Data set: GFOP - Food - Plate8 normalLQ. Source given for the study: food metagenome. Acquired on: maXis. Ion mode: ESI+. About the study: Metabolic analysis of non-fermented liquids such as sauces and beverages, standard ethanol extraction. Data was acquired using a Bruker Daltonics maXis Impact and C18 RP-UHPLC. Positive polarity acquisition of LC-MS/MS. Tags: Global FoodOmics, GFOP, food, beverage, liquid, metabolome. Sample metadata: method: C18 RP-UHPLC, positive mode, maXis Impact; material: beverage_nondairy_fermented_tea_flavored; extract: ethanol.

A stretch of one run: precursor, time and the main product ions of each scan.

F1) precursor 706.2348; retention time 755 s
{706.2337, 10000},{703.5358, 3445},{704.5385, 3207},{431.2828, 1452},{518.3443, 964},{554.3741, 824}

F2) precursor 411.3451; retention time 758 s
{411.3454, 10000}

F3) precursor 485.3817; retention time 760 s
{485.3820, 10000},{483.4016, 261}

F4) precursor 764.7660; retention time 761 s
{764.7682, 10000},{761.5723, 1536},{761.0626, 1013},{635.4139, 807},{762.5839, 668},{528.0121, 529},{508.9975, 510}

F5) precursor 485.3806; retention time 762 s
{485.3802, 10000}

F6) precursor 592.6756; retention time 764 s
{592.6761, 10000},{135.0008, 243},{589.4560, 166}

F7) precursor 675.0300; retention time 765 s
{673.5247, 10000},{672.0115, 7818},{536.3840, 5245},{672.4470, 5245},{323.2959, 4857},{301.2787, 3982}

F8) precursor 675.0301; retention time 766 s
{673.5231, 10000},{323.2940, 4646},{536.8781, 3401},{333.1889, 3198}

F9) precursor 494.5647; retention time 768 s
{494.5653, 10000},{158.9630, 243}

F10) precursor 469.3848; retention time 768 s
{469.3848, 10000},{466.5335, 1986},{467.5389, 1030}

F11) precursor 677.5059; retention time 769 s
{677.5065, 10000},{323.2986, 318},{675.4990, 318},{536.3801, 292},{117.0897, 152},{675.5955, 121}

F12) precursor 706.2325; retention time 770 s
{706.2329, 10000},{703.5374, 2669},{704.5325, 2115},{226.9490, 721},{409.2643, 693},{704.4799, 541}

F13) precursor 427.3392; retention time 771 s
{427.3390, 10000},{90.9768, 168},{425.3608, 157}

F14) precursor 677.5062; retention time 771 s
{677.5060, 10000},{675.4993, 380},{536.8754, 220},{240.2312, 145},{674.5292, 143}

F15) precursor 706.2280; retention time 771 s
{706.2305, 10000},{703.5394, 1781},{704.5414, 952},{547.3625, 494}

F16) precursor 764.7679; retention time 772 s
{764.7717, 10000},{761.5725, 1901},{762.5748, 1312},{554.3807, 1017},{509.4291, 706},{754.0097, 681}

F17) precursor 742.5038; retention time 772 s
{742.5066, 10000},{739.6843, 1325},{739.2857, 1306},{739.0574, 1297},{157.1212, 840},{740.0513, 775},{739.1165, 719},{739.4753, 710}

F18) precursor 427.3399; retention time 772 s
{427.3384, 10000},{425.2852, 194},{158.9636, 171}

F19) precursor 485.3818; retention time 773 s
{485.3807, 10000},{132.9885, 243}

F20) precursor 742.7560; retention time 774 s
{742.7554, 10000},{739.4922, 1451},{739.0591, 1063},{739.2974, 982},{135.0053, 933},{739.6948, 846},{740.0774, 581},{467.3188, 475}

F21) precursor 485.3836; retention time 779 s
{485.3822, 10000},{135.0029, 258}

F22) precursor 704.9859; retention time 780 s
{702.0403, 10000},{701.4644, 9120},{701.5561, 7610},{701.8682, 7230},{701.5177, 6915},{704.9836, 6730},{226.9516, 6475},{158.9614, 5850},{135.0044, 5470},{701.6842, 5410},{365.1016, 5345},{467.3095, 4840},{702.4727, 4780}

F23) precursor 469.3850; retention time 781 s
{469.3849, 10000},{466.5358, 2374},{467.5371, 1221},{134.9998, 674}

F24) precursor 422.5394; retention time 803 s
{131.0033, 10000},{149.0116, 10000},{167.0231, 3250},{112.9897, 2957},{393.9763, 1941}

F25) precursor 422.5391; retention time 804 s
{131.0025, 10000},{149.0135, 9146},{167.0220, 5117},{307.4963, 3657},{297.4935, 2705}
